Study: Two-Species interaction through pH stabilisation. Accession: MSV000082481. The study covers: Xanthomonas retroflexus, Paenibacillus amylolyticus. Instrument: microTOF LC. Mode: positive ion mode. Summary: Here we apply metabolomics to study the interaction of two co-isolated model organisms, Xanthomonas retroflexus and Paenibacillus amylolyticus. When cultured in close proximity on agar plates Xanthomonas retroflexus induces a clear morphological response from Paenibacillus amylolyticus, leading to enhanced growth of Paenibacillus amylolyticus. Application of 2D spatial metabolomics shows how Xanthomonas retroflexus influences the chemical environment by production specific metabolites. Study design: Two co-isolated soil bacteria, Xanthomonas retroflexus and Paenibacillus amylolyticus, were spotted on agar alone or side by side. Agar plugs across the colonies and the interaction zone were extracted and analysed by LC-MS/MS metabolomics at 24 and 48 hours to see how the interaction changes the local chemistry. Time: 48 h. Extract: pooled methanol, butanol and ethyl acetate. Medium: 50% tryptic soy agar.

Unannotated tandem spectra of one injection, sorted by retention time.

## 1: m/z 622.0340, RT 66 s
#m/z	intensité
622.029	100
558.017	4
541.007	2
540.004	18
477.988	6
475.992	3
457.987	1
455.985	3
413.979	4
393.972	5
353.952	2
351.965	2
349.968	2
331.958	4
291.941	2
290.928	2
289.948	3
287.955	2
269.943	3
125.998	2

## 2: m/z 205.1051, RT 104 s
#m/z	intensité
188.078	8
171.072	2
170.066	17
160.093	2
159.100	10
155.070	3
147.071	6
146.068	53
145.087	3
144.087	36
143.080	61
142.074	32
141.060	1
133.092	3
132.088	26
131.081	3
130.073	25
128.062	2
127.062	2
119.076	8
118.074	100
117.067	28
116.066	8
115.063	43
105.076	2
103.063	2
92.064	2
91.062	12

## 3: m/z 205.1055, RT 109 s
#m/z	intensité
189.081	2
188.078	9
171.071	1
170.067	20
160.087	2
159.099	12
158.089	1
155.068	4
147.071	7
146.068	63
145.090	4
144.088	35
143.080	63
142.073	34
141.067	2
140.059	4
133.092	2
132.088	25
131.076	3
130.073	23
128.059	2
127.064	3
119.077	10
118.074	100
117.067	27
116.066	7
115.063	46
105.077	1
103.065	2
91.062	10

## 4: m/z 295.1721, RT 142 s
#m/z	intensité
137.088	9
136.084	100
121.073	3
120.065	8
119.058	43
118.074	6
109.076	3
92.067	4
91.063	29

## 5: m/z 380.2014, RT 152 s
#m/z	intensité
376.186	5
375.183	33
316.179	11
315.183	46
273.142	15
272.142	100
255.121	12
227.123	16
213.095	14
200.156	10
183.133	11
130.058	11
112.096	10

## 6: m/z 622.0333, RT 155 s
#m/z	intensité
622.031	100
558.018	5
541.009	2
540.005	18
478.982	1
477.989	6
475.993	3
455.990	3
415.975	3
413.983	2
393.973	6
391.982	1
351.965	2
349.968	2
333.947	1
331.961	3
289.952	2
287.949	2
274.943	2
269.942	2
268.167	2
243.140	2
197.139	2
189.090	1
155.092	2

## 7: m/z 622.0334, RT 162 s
#m/z	intensité
622.032	100
559.024	1
558.020	4
541.008	2
540.004	15
477.993	5
475.997	3
455.989	5
415.979	2
413.983	2
393.974	4
351.962	2
331.959	4
311.952	2
309.956	2
291.948	2
290.936	2
289.954	2
287.950	2
269.946	1
268.142	1
244.134	5
211.152	2
171.084	1
155.089	1

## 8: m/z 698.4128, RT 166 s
#m/z	intensité
529.304	7
528.305	19
510.283	4
486.255	3
483.303	3
482.296	9
384.233	4
383.232	15
381.252	6
365.221	7
353.252	4
339.209	3
319.173	8
318.171	45
314.189	2
313.201	16
312.196	100
300.157	5
295.188	5
294.190	19
272.162	2
269.171	3
268.172	16
244.144	3
228.177	4
226.126	8
218.129	4
217.125	41
215.147	7
212.153	4
211.151	39
199.114	4
184.160	3
183.158	24
171.111	4
143.120	3

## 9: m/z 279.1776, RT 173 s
#m/z	intensité
149.034	5
121.093	11
120.089	100
103.063	16

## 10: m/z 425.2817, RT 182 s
#m/z	intensité
425.281	2
313.200	2
312.198	7
310.217	7
282.221	2
241.159	2
216.146	2
215.145	11
212.154	10
211.151	100
198.137	8
197.137	36
184.161	6
183.157	34
170.145	5
169.141	49
155.163	2
136.086	1
126.063	3
120.089	3
116.080	14
98.069	2

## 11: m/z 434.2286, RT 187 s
#m/z	intensité
400.215	6
382.191	8
364.180	14
355.171	16
351.253	11
338.153	6
337.158	20
334.235	8
326.217	7
303.157	6
302.156	15
289.165	16
280.155	8
264.147	21
263.145	100
251.156	27
245.136	9
244.141	10
240.145	6
235.132	8
234.134	11
233.149	8
229.165	6
226.125	26
223.161	19
221.142	8
217.137	10
207.153	21
197.169	7
176.124	17
173.135	11
130.114	8
129.111	58
120.089	25
111.087	7
110.080	79

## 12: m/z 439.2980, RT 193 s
#m/z	intensité
328.220	2
327.215	11
326.212	63
324.236	2
230.164	11
229.162	100
213.139	1
212.155	3
211.151	41
195.120	4
184.159	4
183.157	24
126.064	3
116.080	4
98.068	2

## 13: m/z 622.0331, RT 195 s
#m/z	intensité
622.030	100
558.016	5
541.010	2
540.005	16
477.993	5
475.994	5
457.980	1
455.987	4
415.973	3
413.978	3
393.972	5
382.175	1
379.237	4
353.960	2
351.962	1
333.948	1
331.960	3
289.951	2
287.954	2
280.170	3
263.145	1
245.941	2
244.136	2
229.163	1
211.151	2
197.136	2
183.158	2
171.084	1
169.139	2

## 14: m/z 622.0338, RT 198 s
#m/z	intensité
622.030	100
558.017	5
541.009	2
540.008	17
477.994	6
475.993	5
457.976	1
455.990	3
415.970	4
413.975	4
393.973	6
351.965	1
349.971	1
333.955	2
331.959	3
326.205	2
311.957	2
290.932	1
289.952	2
287.954	2
274.934	2
267.946	1
263.142	2
245.941	1
244.138	2
229.932	2
229.156	2
226.130	1
211.153	2
197.134	2
189.096	1
155.089	1

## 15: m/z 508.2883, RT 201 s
#m/z	intensité
484.291	6
399.208	6
365.219	20
338.231	6
337.227	40
326.207	11
304.701	6
302.165	5
295.170	5
261.133	11
252.142	12
250.164	6
249.163	8
245.139	21
244.171	47
240.174	14
233.137	20
230.163	13
229.160	100
226.161	8
217.139	33
211.152	14
183.155	24
155.089	30
147.121	6
137.090	9
136.084	60
129.112	7
127.095	10
120.089	17

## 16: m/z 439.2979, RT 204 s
#m/z	intensité
439.299	1
327.213	4
326.212	20
324.232	5
296.244	1
263.143	1
255.177	2
230.162	4
229.162	36
212.154	10
211.151	100
197.136	2
185.165	2
184.159	7
183.157	60
167.160	1
126.063	2
117.083	1
116.079	13
98.067	3

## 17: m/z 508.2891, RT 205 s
#m/z	intensité
484.301	5
399.209	4
366.226	5
365.220	23
338.228	14
337.227	46
326.206	4
304.700	7
302.171	7
261.130	14
253.142	5
252.140	22
250.164	8
249.166	10
245.142	8
244.171	54
240.176	9
233.134	14
231.162	3
230.161	16
229.160	100
226.158	12
218.141	4
217.140	36
211.151	5
204.142	4
183.156	24
156.092	3
155.088	27
147.120	6
137.089	5
136.084	51
130.096	4
129.109	4
127.096	6
120.089	11

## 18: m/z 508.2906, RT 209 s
#m/z	intensité
485.289	5
484.293	10
454.307	5
434.281	5
399.205	10
366.226	10
365.222	47
338.231	17
337.227	100
304.697	14
302.159	6
301.198	5
261.129	18
253.141	9
252.141	34
245.140	26
244.172	87
240.177	24
234.138	6
233.133	30
229.161	5
226.161	12
218.141	13
217.141	59
211.150	6
184.160	6
183.156	26
155.089	43
147.121	11
137.087	7
136.084	44
130.094	9
129.110	9
127.095	11
120.090	19
119.056	7

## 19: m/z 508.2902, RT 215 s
#m/z	intensité
484.290	11
454.301	8
399.203	10
366.224	14
365.220	52
338.228	24
337.226	100
305.197	6
304.698	19
302.161	9
301.195	5
284.147	7
268.167	8
261.129	21
253.145	6
252.139	48
245.143	17
244.171	90
240.174	25
234.139	7
233.134	37
229.160	8
226.162	21
218.143	13
217.139	75
211.149	10
184.163	6
183.155	37
156.092	8
155.089	48
147.121	15
136.083	44
130.095	10
129.110	10
127.095	10
120.090	24

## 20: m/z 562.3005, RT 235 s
#m/z	intensité
537.291	6
536.289	18
518.278	5
508.286	6
489.234	7
389.220	13
374.216	6
373.227	17
371.207	6
361.221	5
360.197	8
355.209	10
326.180	20
320.169	7
317.175	9
303.685	5
303.181	8
292.169	5
264.151	16
263.145	100
261.136	10
245.134	11
244.140	8
233.138	8
227.154	5
226.161	39
218.143	6
217.140	18
209.102	8
197.136	8
183.148	5
169.139	12
166.095	10
136.085	6
129.109	9
120.089	24

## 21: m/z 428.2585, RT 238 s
#m/z	intensité
398.250	12
397.248	60
395.265	8
379.234	7
370.262	5
369.253	19
367.263	4
360.196	10
353.228	3
352.227	3
325.229	3
300.192	5
299.189	16
298.181	100
297.205	5
296.203	31
281.178	3
280.172	20
279.175	5
270.189	4
268.205	4
264.147	4
263.144	51
254.159	4
236.146	9
234.166	4
209.102	5
200.121	6
199.116	43
198.137	8
197.136	52
185.138	3
181.112	6
171.124	26
169.141	23
153.113	3

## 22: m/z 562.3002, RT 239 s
#m/z	intensité
537.296	8
536.289	27
518.272	11
508.300	5
502.260	6
409.246	7
390.216	6
389.217	10
374.216	6
373.222	19
371.210	5
360.192	14
355.219	8
326.176	21
320.161	7
317.176	8
303.180	7
292.173	6
279.180	8
274.161	8
264.150	14
263.145	100
261.128	9
245.136	8
244.143	7
233.132	7
226.160	37
217.139	13
209.101	9
198.132	6
197.135	11
181.108	10
169.142	8
136.084	8
129.112	14
120.091	26

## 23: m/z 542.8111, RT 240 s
#m/z	intensité
510.259	5
397.244	7
384.188	4
361.201	9
360.196	29
351.209	6
341.186	7
331.169	9
323.177	4
311.171	6
298.182	10
296.199	18
280.170	7
266.129	6
264.149	11
263.145	100
261.128	4
240.139	8
230.121	24
226.161	10
217.140	7
203.108	5
202.128	4
201.125	5
197.135	34
195.109	6
183.153	6
169.141	14
136.083	7
129.111	12
120.091	5

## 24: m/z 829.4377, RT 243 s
#m/z	intensité
674.342	5
673.337	11
646.350	3
645.345	6
644.339	3
616.348	3
531.256	6
527.274	3
526.271	10
498.278	3
488.252	4
436.256	6
435.207	7
434.206	23
408.259	4
406.210	8
395.231	10
377.220	4
367.239	4
351.204	3
343.193	3
342.190	19
341.186	100
324.169	2
323.179	10
296.166	6
278.156	4
245.136	6
244.136	35
226.126	23
209.098	8
198.131	4
195.119	4
181.105	5
147.084	3
115.095	4

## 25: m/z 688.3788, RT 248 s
#m/z	intensité
683.401	5
574.316	6
573.313	13
467.281	7
438.204	17
437.202	48
411.243	6
410.229	14
409.209	57
393.226	6
367.236	9
339.141	14
338.139	100
336.200	7
313.699	6
310.210	11
302.155	10
292.137	6
263.147	14
255.105	8
254.160	6
245.135	10
241.089	15
227.107	5
226.147	6
217.142	7
213.096	5
197.133	37
170.143	15
169.140	83
155.091	15
127.096	11
116.080	14

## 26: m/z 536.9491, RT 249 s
#m/z	intensité
489.231	8
488.284	8
486.248	6
473.234	7
389.202	14
376.174	10
372.182	7
371.195	12
361.221	8
355.203	7
342.183	8
326.173	24
313.194	12
309.191	7
301.189	8
264.150	15
263.143	100
261.114	9
258.151	9
254.153	7
245.134	22
241.127	9
240.141	21
233.108	7
226.160	49
222.126	7
217.141	42
213.131	9
197.134	23
195.117	7
181.113	11
169.141	20
166.094	10
136.082	13
129.110	39
120.090	28

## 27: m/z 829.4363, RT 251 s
#m/z	intensité
674.342	4
673.341	12
645.346	6
644.337	3
616.346	3
531.258	8
527.271	3
526.268	14
488.250	4
436.252	5
435.209	7
434.205	25
408.263	3
406.211	8
395.230	11
377.220	4
367.236	4
343.191	4
342.189	18
341.186	100
324.176	3
323.176	9
306.149	4
296.166	4
278.156	4
245.135	6
244.136	42
227.122	3
226.125	25
209.098	12
198.131	5
183.154	4
181.104	3
147.085	5
120.090	3
115.095	4

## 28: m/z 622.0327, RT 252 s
#m/z	intensité
622.030	100
558.016	6
545.243	1
541.006	3
540.006	17
478.984	1
477.990	6
475.992	4
457.981	3
455.991	3
415.973	2
413.978	3
399.170	1
395.973	1
393.976	4
379.198	2
373.967	1
351.962	1
351.206	4
331.959	3
329.969	2
311.953	2
289.949	2
274.941	2
269.941	3
266.121	5
263.146	3
229.162	1
183.154	2
159.100	1

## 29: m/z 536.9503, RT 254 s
#m/z	intensité
502.263	5
489.240	6
470.271	5
389.203	16
376.169	7
372.182	10
371.189	10
360.198	5
358.158	8
355.203	11
342.188	7
326.173	14
264.150	15
263.144	100
261.124	9
258.150	10
245.133	19
241.127	11
240.141	12
233.128	9
231.157	6
227.158	8
226.161	39
218.150	5
217.139	27
215.126	7
209.102	4
197.136	7
195.117	4
181.112	8
170.142	5
169.140	15
166.094	5
136.084	13
129.110	34
120.090	14

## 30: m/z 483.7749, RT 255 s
#m/z	intensité
480.284	4
464.331	4
410.209	6
409.210	23
396.268	6
395.267	25
394.258	5
393.251	16
381.216	23
367.273	11
365.255	6
361.197	8
360.194	35
337.195	3
310.145	30
298.203	4
297.207	14
296.202	82
294.188	9
292.134	17
282.146	3
268.208	5
266.117	6
264.146	18
263.144	100
213.095	4
198.138	7
197.137	58
195.115	4
185.098	8
184.145	8
171.154	4
170.144	4
169.141	45
140.078	9
139.096	3

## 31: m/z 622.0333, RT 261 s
#m/z	intensité
622.031	100
558.013	3
541.009	2
540.006	15
478.979	1
477.992	5
475.991	4
455.989	4
415.974	2
413.979	3
393.971	5
353.958	1
351.966	3
349.971	2
331.960	3
329.966	1
311.955	2
309.954	1
302.154	1
292.928	1
289.947	2
269.938	2
267.950	1
263.145	1
247.935	1
245.942	1
226.157	1
169.138	2
120.091	1

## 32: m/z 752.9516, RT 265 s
#m/z	intensité
751.437	3
733.432	1
650.387	2
639.360	2
638.349	4
620.336	2
541.294	1
537.306	3
459.263	2
429.274	1
424.751	2
421.282	2
410.244	1
409.242	4
395.265	2
391.238	2
362.201	2
361.199	21
360.195	100
312.198	1
308.203	4
296.201	2
294.185	1
264.147	8
263.145	58
229.160	1
213.126	1
212.146	1
211.150	6
197.135	3
195.121	3
183.155	4
169.141	2
167.125	1
126.065	3
98.068	1

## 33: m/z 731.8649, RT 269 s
#m/z	intensité
714.378	7
487.200	6
409.212	18
381.216	6
360.193	13
340.138	13
326.183	7
310.145	8
264.145	14
263.145	100
245.127	17
227.167	9
226.162	31
217.139	21
209.099	6
197.131	6
169.141	12

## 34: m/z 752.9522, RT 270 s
#m/z	intensité
751.434	3
733.426	1
650.391	2
639.357	1
638.351	4
620.343	2
541.297	1
537.302	3
474.279	1
459.259	2
440.247	1
424.754	1
421.280	1
415.747	1
409.246	3
395.266	1
391.238	1
362.205	2
361.198	23
360.195	100
308.202	5
296.204	2
294.182	1
265.151	1
264.147	9
263.144	56
211.151	4
197.137	2
195.119	2
189.093	1
183.156	2
169.140	2
167.124	2
126.063	2

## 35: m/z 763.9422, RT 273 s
#m/z	intensité
751.434	2
708.400	3
707.898	6
707.400	5
638.357	5
620.345	2
474.284	2
421.280	3
409.245	3
393.282	2
382.177	2
362.201	5
361.199	25
360.195	100
308.203	4
296.195	2
264.144	10
263.144	56
213.135	2
211.150	9
197.136	3
195.121	3
183.156	7
166.092	2
126.062	2

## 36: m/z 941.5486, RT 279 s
#m/z	intensité
826.465	5
731.434	8
730.960	9
730.377	10
672.918	5
672.418	5
618.290	4
617.292	11
616.376	9
615.874	12
559.331	8
518.226	7
442.309	8
441.308	35
422.177	14
421.173	67
404.146	10
360.195	4
326.175	7
324.233	12
310.216	15
293.135	20
292.135	100
280.169	6
275.107	23
264.140	10
258.113	16
241.089	5
231.177	23
211.151	21
197.135	15
183.157	8
182.108	6
181.104	31
169.140	18
136.084	42

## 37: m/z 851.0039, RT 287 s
#m/z	intensité
711.391	9
683.396	6
631.345	6
630.842	9
616.851	8
616.377	6
615.870	9
607.308	10
559.329	6
551.290	6
550.288	25
522.290	5
517.812	7
510.807	9
503.811	5
496.807	6
461.772	5
461.272	11
442.311	8
441.308	32
439.212	5
438.208	24
437.205	100
410.216	13
409.211	61
367.237	6
339.142	9
338.139	49
324.233	15
310.217	8
232.180	5
231.177	47
211.151	30
197.136	11
183.156	18
169.141	38

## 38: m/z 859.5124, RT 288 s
#m/z	intensité
711.396	6
683.397	6
631.342	7
630.841	8
617.349	5
616.848	7
616.370	7
615.873	8
607.307	11
551.288	8
550.286	32
522.291	7
517.812	9
510.804	6
500.290	7
496.811	5
461.269	12
442.312	11
441.307	31
438.207	21
437.204	100
410.215	14
409.211	58
367.238	8
339.144	9
338.139	58
324.232	15
310.215	7
241.088	6
232.180	7
231.177	55
211.151	34
197.135	14
183.156	24
170.144	6
169.141	51

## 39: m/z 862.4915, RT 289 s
#m/z	intensité
862.489	62
711.395	7
649.814	9
631.344	7
630.846	9
616.849	9
615.880	7
607.310	15
551.293	13
550.288	28
522.291	6
518.311	6
517.811	7
510.806	10
500.288	11
496.811	6
461.272	10
442.313	10
441.309	38
438.209	31
437.204	100
410.214	19
409.211	64
367.241	8
339.144	13
338.140	60
324.232	19
310.218	11
241.088	6
232.179	8
231.177	63
211.151	40
197.135	17
183.157	21
170.143	7
169.141	58

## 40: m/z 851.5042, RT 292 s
#m/z	intensité
711.394	7
630.837	5
616.847	6
616.375	5
615.877	8
607.307	10
551.290	11
550.287	22
522.292	9
518.310	9
517.813	7
511.302	5
510.803	6
503.817	6
461.771	7
461.269	12
442.308	9
441.307	35
438.206	26
437.203	100
410.215	18
409.209	59
388.746	6
376.217	6
367.240	7
339.142	11
338.138	61
324.231	20
310.213	8
232.179	8
231.175	53
212.154	6
211.150	36
197.137	13
183.157	23
169.141	45
